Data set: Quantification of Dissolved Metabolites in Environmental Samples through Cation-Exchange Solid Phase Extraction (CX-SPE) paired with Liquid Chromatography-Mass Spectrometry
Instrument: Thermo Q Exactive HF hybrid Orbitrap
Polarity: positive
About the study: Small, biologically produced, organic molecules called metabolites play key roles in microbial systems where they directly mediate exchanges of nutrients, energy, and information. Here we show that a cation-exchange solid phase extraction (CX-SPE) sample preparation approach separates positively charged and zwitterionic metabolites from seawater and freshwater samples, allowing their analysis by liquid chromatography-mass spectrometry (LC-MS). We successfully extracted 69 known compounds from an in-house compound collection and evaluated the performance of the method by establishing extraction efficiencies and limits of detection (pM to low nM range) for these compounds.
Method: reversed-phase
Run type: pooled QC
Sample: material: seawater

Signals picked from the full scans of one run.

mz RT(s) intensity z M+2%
179.013 56 1.7e5 - -
243.059 56 1.6e5 - -
119.531 56 1.5e5 - -
188.997 56 1.4e5 - -
142.547 56 1.3e5 - -
131.529 56 1.3e5 - -
108.513 56 1.2e5 - -
185.034 56 1.1e5 - -
150.091 56 1.1e5 - -
117.518 56 1.1e5 - -
210.027 56 8.2e4 - -
97.040 56 4.0e5 - -
118.123 56 3.5e5 - -
133.086 56 2.5e5 - -
230.024 56 1.8e5 - -
239.034 56 1.7e5 - -
129.026 56 1.5e5 - -
216.018 56 1.5e5 - -
115.539 56 1.4e5 - -
161.006 56 8.1e4 - -
107.050 56 5.7e5 - -
99.045 56 4.8e5 - -
245.077 56 3.3e5 - -
172.058 56 3.2e5 - -
235.049 56 3.0e5 - -
187.058 56 2.7e5 - -
150.076 56 1.6e5 - -
182.102 56 1.5e5 - -
172.060 56 1.5e5 - -
210.134 56 1.4e5 - -
240.161 56 1.2e5 - -
165.076 56 1.2e5 - -
104.031 56 1.1e5 - -
263.126 56 9.0e4 - -
180.087 56 8.1e4 - -
241.155 56 7.1e4 - -
128.071 57 4.0e5 - -
145.097 57 3.9e5 - -
212.053 57 2.0e5 - -
148.060 57 1.3e5 - -
184.097 57 1.2e5 - -
664.117 57 1.1e5 - -
256.118 57 8.3e4 - -
111.056 57 5.0e5 - -
111.044 57 2.7e5 - -
244.064 57 1.5e5 - -
331.107 57 1.2e5 - -
256.176 57 1.1e5 - -
138.055 57 4.1e5 - -
141.091 57 1.8e5 - -
189.083 57 1.3e5 - -
233.100 57 1.2e5 - -
134.987 57 9.4e4 - -
199.094 57 7.9e4 - -
225.033 58 5.9e5 1 -
208.133 58 4.1e5 - -
225.534 58 3.4e5 2 -
132.004 58 2.4e5 - -
214.026 58 2.1e5 - -
163.050 58 1.9e5 - -
395.169 58 1.4e5 - -
266.175 58 1.3e5 - -
159.113 58 1.2e5 - -
172.019 58 1.2e5 - -
268.176 58 1.0e5 - -
223.031 58 8.0e4 - -
145.000 58 7.7e4 - -
121.966 58 6.4e4 - -
268.154 58 2.3e5 - -
167.549 58 1.8e5 - -
162.033 58 1.1e5 - -
151.950 58 9.0e4 - -
320.075 58 8.2e4 - -
152.035 58 8.0e4 - -
221.092 58 7.0e4 - -
130.526 58 6.2e4 - -
194.066 58 2.7e5 - -
284.081 58 2.2e5 - -
198.001 58 1.6e5 - -
149.953 58 1.5e5 - -
337.081 58 1.2e5 - -
171.063 58 1.2e5 - -
184.555 58 1.2e5 - -
193.567 58 1.1e5 - -
209.103 58 7.5e4 - -
187.079 58 7.0e4 - -
97.515 58 6.6e4 - -
131.930 58 6.2e4 - -
169.097 58 3.2e5 - -
172.956 58 2.6e5 - -
295.014 58 2.5e5 - -
118.050 58 2.4e5 - -
201.066 58 1.1e5 - -
197.023 58 1.1e5 - -
146.980 58 1.0e5 - -
92.523 58 9.1e4 - -
152.997 58 8.1e4 - -
236.078 58 7.4e4 - -
149.060 58 6.2e4 - -
153.949 58 6.1e4 - -
